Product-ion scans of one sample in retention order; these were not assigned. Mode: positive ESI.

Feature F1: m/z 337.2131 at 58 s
below 5% at m/z 159.1187 187.1111 221.1174 277.1765 279.0948.
5-20% at m/z 133.0650.
above 50% of base peak at m/z 59.0627 337.2150.

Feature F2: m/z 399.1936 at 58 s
below 5% at m/z 83.0485 129.0677 175.0124 250.0894 338.9708.
5-20% at m/z 119.0852 227.0452 283.1111 287.0677 317.1180.
above 50% of base peak at m/z 343.1323 399.1960.

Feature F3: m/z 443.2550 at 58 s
below 5% at m/z 115.0576 129.0530 135.0822 147.1100 147.1204 163.1123 164.9861 170.1555 240.1616 291.1283 301.1360 383.0027 383.1892 383.2748.
5-20% at m/z 398.2100.
20-50% at m/z 59.0625 119.0856.
above 50% of base peak at m/z 443.2541.

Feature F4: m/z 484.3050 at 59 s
below 5% at m/z 89.0592 133.0853 177.1154 283.1846 296.1532 383.3400 424.1413 431.3236 467.2347 467.2576 467.3857 482.7811.
5-20% at m/z 327.2062 424.1733 467.3431 467.3674.
20-50% at m/z 88.1132.
above 50% of base peak at m/z 484.3071.

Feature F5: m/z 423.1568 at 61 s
below 5% at m/z 175.0197 219.1739 220.8991 233.0152 282.2754 293.0280 294.0460 363.1452 405.2321.
5-20% at m/z 350.0999 406.1609.
above 50% of base peak at m/z 423.1602.

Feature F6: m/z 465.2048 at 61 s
below 5% at m/z 69.0443 97.0725 301.1288 301.1413 344.9822 349.1011 385.2834 405.1806 405.2043 405.2256 421.0016 421.0580 430.0900.
5-20% at m/z 59.0620 404.9855 407.1827.
20-50% at m/z 405.1608.
above 50% of base peak at m/z 465.2105.

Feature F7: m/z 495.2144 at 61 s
below 5% at m/z 86.0987 124.9984 435.1535 435.1737 477.3199.
5-20% at m/z 185.0776.
20-50% at m/z 184.0729.
above 50% of base peak at m/z 495.2162.

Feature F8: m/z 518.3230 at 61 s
below 5% at m/z 86.0958 119.0849 124.9949 135.0793 274.2735 297.1273 438.3806 445.1477 483.3699 501.2058 501.2563 501.3948.
5-20% at m/z 415.2171 500.3082 501.2256 501.2889.
20-50% at m/z 184.0719.
above 50% of base peak at m/z 518.3238.

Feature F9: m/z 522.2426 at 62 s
below 5% at m/z 244.2618 337.0363 383.1529 487.2161.
5-20% at m/z 105.0674 119.0494 265.1051 337.0228 337.2700 385.1664.
20-50% at m/z 393.0805 449.1391 449.1620.
above 50% of base peak at m/z 505.2202 522.2482.

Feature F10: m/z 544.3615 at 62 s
below 5% at m/z 130.1030 146.1613 184.0737 263.1342 274.2681 415.0583 470.1308 484.1910 491.0509 526.3298 527.1462 527.2429 527.2791 527.4038.
5-20% at m/z 88.1121 471.1214 527.1869.
above 50% of base peak at m/z 544.3633.

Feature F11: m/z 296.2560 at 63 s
below 5% at m/z 121.0288.
5-20% at m/z 205.0846 279.1585.
20-50% at m/z 296.2552.
above 50% of base peak at m/z 149.0229.

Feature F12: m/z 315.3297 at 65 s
below 5% at m/z 142.1565 143.1630 144.1661 172.1718 174.1718 206.0879 207.0916 256.1351 256.9580 298.2411.
5-20% at m/z 91.0547 92.0580 149.0217 150.0297 151.0298 173.1711 273.0921.
above 50% of base peak at m/z 315.3258.

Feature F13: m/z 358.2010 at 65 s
below 5% at m/z 88.1121 205.0787 214.9461 229.0457 341.1758 341.2653.
5-20% at m/z 149.0227 173.1315 247.0509 298.1697 313.1525 323.2468.
above 50% of base peak at m/z 256.9642 341.0917 358.2022.

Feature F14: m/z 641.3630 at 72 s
below 5% at m/z 301.1425 313.3185 313.3288 329.2055 363.1975 364.2846 503.3377 512.1345 567.1844 567.2314 568.1772 585.2353 623.4893 624.3348.
5-20% at m/z 568.1954 624.2417 624.2686.
above 50% of base peak at m/z 641.3677.

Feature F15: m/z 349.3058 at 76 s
below 5% at m/z 71.0599 137.0582 223.1215 245.1297 313.1641 332.2568.
5-20% at m/z 149.0262 332.2891.
20-50% at m/z 59.0618.
above 50% of base peak at m/z 349.3049.

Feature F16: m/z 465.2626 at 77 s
below 5% at m/z 133.0620 184.0668 184.0806 233.1139 301.1379 430.2574 448.1682.
20-50% at m/z 405.1671.
above 50% of base peak at m/z 465.2567.

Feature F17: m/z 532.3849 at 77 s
5-20% at m/z 125.0021 133.0666 133.0864 165.0913 233.1938 259.1958 321.2476 381.1924 415.2118 458.1934 473.2112 514.3217 514.3350 515.2776.
20-50% at m/z 184.0723 277.2251 403.2362.
above 50% of base peak at m/z 515.3530.

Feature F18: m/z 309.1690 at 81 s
below 5% at m/z 85.1004 143.1024 159.1168.
5-20% at m/z 89.0582 152.0953 152.1060 203.1078 227.0539 231.0987 249.1060 253.1801 273.2635 274.2298 291.1591 292.2767.
20-50% at m/z 133.0639 151.0983.
above 50% of base peak at m/z 292.2553.

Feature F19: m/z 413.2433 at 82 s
below 5% at m/z 105.0695 107.0857 396.3233.
5-20% at m/z 88.1144 129.0545 279.1131 395.2849.
20-50% at m/z 133.0646 279.1278.
above 50% of base peak at m/z 59.0623.

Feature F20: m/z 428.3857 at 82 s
below 5% at m/z 74.0979 88.1121 133.0613 261.1471 263.1224 264.2674 368.0102 392.2856 411.1737 411.2166.
5-20% at m/z 392.3123.
20-50% at m/z 59.0637.
above 50% of base peak at m/z 428.3878.

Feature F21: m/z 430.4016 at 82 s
below 5% at m/z 88.1154 102.1324 119.0854 157.1266 237.1761 263.1226 279.1654 311.2927 356.3252 384.3511 392.3252 395.2577 395.3363 412.3350.
5-20% at m/z 394.2944 413.3172.
20-50% at m/z 59.0617.
above 50% of base peak at m/z 430.4004.

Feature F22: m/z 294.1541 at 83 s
below 5% at m/z 150.0274 178.0331 180.0421 234.0923 235.0997 238.1452 246.0932 277.1992 277.2214.
5-20% at m/z 161.0952 192.0859 203.1043 220.0813 221.1178 261.1161 277.1824.
20-50% at m/z 276.1438.
above 50% of base peak at m/z 294.1522.

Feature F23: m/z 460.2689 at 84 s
5-20% at m/z 233.1209 302.1422 317.1810 331.1343 415.2016 419.2000 425.3508.
20-50% at m/z 119.0842 133.0636 309.1753 415.2189 419.1850 425.2366 443.2615 443.3201.
above 50% of base peak at m/z 249.1097 387.1924 460.2749.

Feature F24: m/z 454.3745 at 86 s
below 5% at m/z 100.1102 177.1138 199.1994 221.1144 243.2243 287.2548 395.2497 413.2429 437.2168 437.4352 452.7310.
5-20% at m/z 89.0610 133.0854 313.2711 413.2643.
20-50% at m/z 283.1759.
above 50% of base peak at m/z 437.3476 454.3784.

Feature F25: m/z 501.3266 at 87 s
below 5% at m/z 59.0628 126.0337 273.1761 499.7615.
20-50% at m/z 122.0707 380.2639.
above 50% of base peak at m/z 501.3264.

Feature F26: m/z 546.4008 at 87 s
below 5% at m/z 89.0622 124.9994 133.0860 165.0895 177.1120 247.2053 291.2318 335.2522 403.2310 426.1387 485.3419 528.3497 529.2609.
5-20% at m/z 184.0722.
20-50% at m/z 529.3772.
above 50% of base peak at m/z 546.3972.

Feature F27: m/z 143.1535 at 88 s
below 5% at m/z 55.0620 60.0470 71.0620 83.0833 85.0789 101.0118.
5-20% at m/z 59.0631 84.0830 101.1078 102.0934.
above 50% of base peak at m/z 143.1545.

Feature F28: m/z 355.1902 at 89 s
5-20% at m/z 59.0626 71.0505 91.0557 102.0983 151.0809 159.1126 199.0711 273.1884 279.1516 337.2285 337.2842 338.1609 338.2408.
20-50% at m/z 119.0880 273.1787.
above 50% of base peak at m/z 133.0658 221.1171 355.1854.

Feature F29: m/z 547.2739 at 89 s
below 5% at m/z 59.0633 124.9981 133.0625 133.0842 178.1176 291.2263 292.2332 336.2546 413.1936 529.3747 530.4172.
5-20% at m/z 119.0867 404.2518 529.3582.
20-50% at m/z 185.0750 530.3755.
above 50% of base peak at m/z 184.0735 547.2776.

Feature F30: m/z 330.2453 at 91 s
below 5% at m/z 127.0677 165.1275 239.0753 241.1903 241.2064 257.2469 263.2318 281.2501 295.2627 312.2571.
5-20% at m/z 226.2504 284.2375 313.2229.
20-50% at m/z 91.0542 149.0229 205.0868.
above 50% of base peak at m/z 313.1443 330.2472.

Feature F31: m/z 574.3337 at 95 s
below 5% at m/z 454.2542 518.3206.
5-20% at m/z 184.0693 184.0786 296.1893 557.3146.
20-50% at m/z 149.0205 205.0857.
above 50% of base peak at m/z 279.1600.

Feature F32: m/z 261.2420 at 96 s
5-20% at m/z 57.0725 119.0275 141.0038 142.0373 159.0031 159.9962 171.9663 200.9741.
20-50% at m/z 89.0573 107.0743 158.9944 159.0360 160.0011 201.0491 201.0663.
above 50% of base peak at m/z 98.9764 99.9780 139.9984.

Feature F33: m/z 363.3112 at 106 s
below 5% at m/z 310.2494 328.2582 345.2373 346.2267.
5-20% at m/z 59.0645 89.0586 133.0855 149.0205 151.0984 177.1070 198.9752 242.9838 322.1988 322.2723 345.2740.
20-50% at m/z 251.0437 281.1791.
above 50% of base peak at m/z 195.1225.

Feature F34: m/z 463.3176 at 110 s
below 5% at m/z 342.0208 403.1837 403.2120 445.3366 446.1292.
5-20% at m/z 59.0624 343.1970.
above 50% of base peak at m/z 463.3125.

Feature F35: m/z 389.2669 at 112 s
below 5% at m/z 111.1010 242.1913 372.3571.
5-20% at m/z 59.0642 71.0625 111.0851 147.0626 167.0303 260.1957 354.3222 372.3312.
20-50% at m/z 149.0188 372.3149.
above 50% of base peak at m/z 372.2403 389.2699.

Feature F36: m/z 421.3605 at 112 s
below 5% at m/z 102.1279 404.1295.
5-20% at m/z 143.1510 338.9837 362.1426 363.2003 386.3130 404.3268.
20-50% at m/z 257.0047.
above 50% of base peak at m/z 59.0638 421.3639.

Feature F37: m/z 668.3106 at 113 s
below 5% at m/z 521.1542.
5-20% at m/z 577.2147 595.2251 608.3337 633.2762.
20-50% at m/z 668.3088.
above 50% of base peak at m/z 651.2867.

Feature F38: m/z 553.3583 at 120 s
below 5% at m/z 88.1130 126.0363 371.2268 419.1803 449.2139 455.1475 456.1429 512.2173 551.4840.
20-50% at m/z 122.0716 432.2919.
above 50% of base peak at m/z 553.3561.

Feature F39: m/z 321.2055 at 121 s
below 5% at m/z 121.0283 167.0301 191.0679 209.0777 238.1589 304.2452.
20-50% at m/z 321.2081.
above 50% of base peak at m/z 149.0222.

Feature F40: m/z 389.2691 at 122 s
below 5% at m/z 111.0412.
5-20% at m/z 69.0768 88.1088 111.0821 111.0907 129.0563 130.0579 307.2262.
20-50% at m/z 223.0630 274.1723 372.2282 372.2455 372.3218 372.3423.
above 50% of base peak at m/z 149.0229 167.0370 372.3041 389.2737.

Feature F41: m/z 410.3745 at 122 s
below 5% at m/z 88.1088 149.0222 308.9566 352.3206 393.2894.
5-20% at m/z 132.1392.
20-50% at m/z 59.0627.
above 50% of base peak at m/z 410.3757.

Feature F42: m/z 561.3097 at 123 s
below 5% at m/z 59.0721 393.0829 404.2333 441.0789 473.2623 531.7955.
5-20% at m/z 59.0647.
above 50% of base peak at m/z 561.3109.

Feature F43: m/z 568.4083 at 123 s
5-20% at m/z 184.0735.
20-50% at m/z 568.4014.
above 50% of base peak at m/z 510.3558.

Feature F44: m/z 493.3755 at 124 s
below 5% at m/z 124.9998 215.1448 279.1289 364.1944 420.2614 433.1880 433.2373.
5-20% at m/z 223.0518 271.1982 279.1118 321.0291 335.1775 377.0898.
20-50% at m/z 184.0729 433.1541.
above 50% of base peak at m/z 493.3721.

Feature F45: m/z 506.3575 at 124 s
below 5% at m/z 335.1782.
5-20% at m/z 147.0203 365.3044.
20-50% at m/z 321.0291.
above 50% of base peak at m/z 377.0909 433.1532 489.2172 506.3507.

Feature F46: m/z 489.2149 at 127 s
below 5% at m/z 175.0165.
5-20% at m/z 147.0200.
20-50% at m/z 321.0271.
above 50% of base peak at m/z 377.0914 433.1543 489.2165.

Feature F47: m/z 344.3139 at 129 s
below 5% at m/z 228.0926 251.0487 327.2594.
5-20% at m/z 98.9864 106.0846 152.0633 174.9980 215.0250 233.0356 250.9996 283.2601 303.1413 303.1582 309.3144 327.0103 327.2014.
20-50% at m/z 344.3174.
above 50% of base peak at m/z 327.0805.

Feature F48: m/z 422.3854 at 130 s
below 5% at m/z 195.1198 195.1338 240.1482 255.2292 314.9992 362.1584 377.3164 386.3765 387.2453 387.3175 405.2455.
5-20% at m/z 127.1084 149.0243 239.1474 405.2548 405.3289 405.3516.
above 50% of base peak at m/z 422.3842.

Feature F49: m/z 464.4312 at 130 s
below 5% at m/z 83.0833 207.0345 239.1464 292.3034 321.2429 322.3184 447.2514 447.3043.
5-20% at m/z 223.0787 303.2393 310.3062.
20-50% at m/z 88.1134.
above 50% of base peak at m/z 464.4295.

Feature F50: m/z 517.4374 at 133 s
below 5% at m/z 122.0704 237.1688 260.9764 295.1931 396.2993 413.1841 437.2217 456.9698 457.1786 457.2509 457.3371 458.2888 459.0994 459.2068 482.3595 500.3653.
5-20% at m/z 59.0627.
above 50% of base peak at m/z 517.4379.

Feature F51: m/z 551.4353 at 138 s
below 5% at m/z 144.0496 184.0758 237.1682 309.1274 411.1839 453.3038 469.2910 533.4677.
5-20% at m/z 119.0833 120.0882 238.1668 279.1396 280.1617 491.2712 534.3264.
20-50% at m/z 534.2883.
above 50% of base peak at m/z 295.1970 551.4371.

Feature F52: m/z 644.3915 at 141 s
below 5% at m/z 133.0858 165.0896 366.2957 393.2869 393.3239 459.2841 461.3284 541.2338 546.3410 546.3695 562.3406 584.2896 609.4386.
5-20% at m/z 339.2889.
20-50% at m/z 503.3733.
above 50% of base peak at m/z 644.3965.

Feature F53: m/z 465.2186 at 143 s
below 5% at m/z 119.0818 325.2150.
5-20% at m/z 59.0630 197.0683 225.0713 237.1647 281.1117 301.1355 304.2321 313.1300 347.3001 405.2169.
20-50% at m/z 220.1245 223.1478 465.2166.
above 50% of base peak at m/z 235.1470 331.1447 345.2131.

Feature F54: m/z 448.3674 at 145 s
below 5% at m/z 170.1285 231.1148 281.2444 347.2086 347.2241 395.3055 413.3202 413.3431 431.2188 431.2744 431.3052 431.3188.
5-20% at m/z 59.0636 367.3434 385.3432 413.2097 431.3461.
above 50% of base peak at m/z 448.3620.

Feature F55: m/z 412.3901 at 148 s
below 5% at m/z 371.1664 395.3146.
20-50% at m/z 59.0616.
above 50% of base peak at m/z 376.3218 412.3905.

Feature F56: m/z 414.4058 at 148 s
5-20% at m/z 102.1276 121.0670 165.0904 295.1998 354.0319 354.2377 356.2448 356.3389 365.3102 378.3200 379.3523 397.2045.
20-50% at m/z 59.0617 88.1146 301.1389 397.2977.
above 50% of base peak at m/z 376.3202 414.4025.

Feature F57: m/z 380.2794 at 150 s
below 5% at m/z 363.3272.
5-20% at m/z 149.0229 170.9945 205.0792 251.0397 251.0568 322.2213 339.1795 363.2902.
above 50% of base peak at m/z 102.1269 321.2105.

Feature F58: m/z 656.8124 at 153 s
below 5% at m/z 525.1780 526.1824 638.3133.
5-20% at m/z 527.1862 581.2443 582.2474 640.3148 654.3384.
20-50% at m/z 583.2485 656.8096.
above 50% of base peak at m/z 637.3074 639.3136.

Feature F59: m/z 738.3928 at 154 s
below 5% at m/z 101.1071.
5-20% at m/z 102.0912 525.1812.
20-50% at m/z 102.1278 581.2432.
above 50% of base peak at m/z 637.3061.

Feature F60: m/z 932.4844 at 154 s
5-20% at m/z 581.2416 932.4889.
20-50% at m/z 654.3326.
above 50% of base peak at m/z 637.3078.

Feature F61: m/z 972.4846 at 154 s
below 5% at m/z 525.1827 655.3363.
5-20% at m/z 581.2446 638.3133.
20-50% at m/z 654.3333 972.4837.
above 50% of base peak at m/z 637.3062.

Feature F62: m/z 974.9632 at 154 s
below 5% at m/z 640.3102 655.3372 660.2941 966.4480.
5-20% at m/z 581.2440 638.3097 639.3132 654.3331.
above 50% of base peak at m/z 637.3069 659.2887 974.9651.

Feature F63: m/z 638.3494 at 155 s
below 5% at m/z 338.0283 469.1139 470.1219.
5-20% at m/z 337.0265 393.0874 394.0897 525.1818 581.2452.
20-50% at m/z 526.1850.
above 50% of base peak at m/z 582.2480.

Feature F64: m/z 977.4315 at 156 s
5-20% at m/z 660.2910.
above 50% of base peak at m/z 659.2890 977.4376.

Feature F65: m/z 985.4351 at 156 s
below 5% at m/z 349.2709 678.2728.
5-20% at m/z 637.3019 639.3262 654.3412 655.3391 660.3054 676.2755 677.2683.
20-50% at m/z 638.3090.
above 50% of base peak at m/z 659.2873 675.2598.

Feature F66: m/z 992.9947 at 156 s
below 5% at m/z 638.3143.
5-20% at m/z 581.2413 696.3669 992.9918.
20-50% at m/z 654.3317.
above 50% of base peak at m/z 637.3040 695.3614.

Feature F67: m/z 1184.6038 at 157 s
below 5% at m/z 397.2002.
5-20% at m/z 548.2995 637.3058.
above 50% of base peak at m/z 531.2756 1184.6016.

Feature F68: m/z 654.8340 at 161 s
below 5% at m/z 469.1177 526.1841 654.8332.
5-20% at m/z 337.0244 393.0871 582.2476.
20-50% at m/z 525.1809.
above 50% of base peak at m/z 581.2429 637.3052 638.3113.

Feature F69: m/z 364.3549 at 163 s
5-20% at m/z 133.0860.
20-50% at m/z 89.0601 347.3159.
above 50% of base peak at m/z 151.0959.

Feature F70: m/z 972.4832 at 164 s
5-20% at m/z 581.2410 638.3102.
20-50% at m/z 654.3344 972.4814.
above 50% of base peak at m/z 637.3081.

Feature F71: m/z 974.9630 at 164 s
below 5% at m/z 639.3223 660.2946 966.4432.
5-20% at m/z 581.2404 638.3107.
20-50% at m/z 654.3309.
above 50% of base peak at m/z 637.3087 659.2867 974.9614.

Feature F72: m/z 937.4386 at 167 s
20-50% at m/z 301.1413.
above 50% of base peak at m/z 659.2884 937.4412.

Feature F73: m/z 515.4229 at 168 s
below 5% at m/z 395.2347.
5-20% at m/z 59.0613 395.2486 453.2075 455.2045 456.2701.
above 50% of base peak at m/z 321.2110 455.2679 515.4191.

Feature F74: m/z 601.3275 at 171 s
below 5% at m/z 119.0805 133.0820 177.1176 219.1724 240.1527 301.1392 416.2502 472.2463 496.9846 503.1757 541.3122 557.0645.
20-50% at m/z 71.0620.
above 50% of base peak at m/z 601.3257.

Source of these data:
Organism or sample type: Homo sapiens
This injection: genotype: empty vector; dose: 200 uM; strain: HuH-7_Lok; treatment: BSA-oleic acid; method: positive mode QTOF; material: cells; medium: delipidated serum DMEM; time: 24 hours
Study: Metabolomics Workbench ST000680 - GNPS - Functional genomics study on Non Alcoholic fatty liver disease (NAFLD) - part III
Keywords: Metabolomics Workbench, ST000680, MS analysis
Accession: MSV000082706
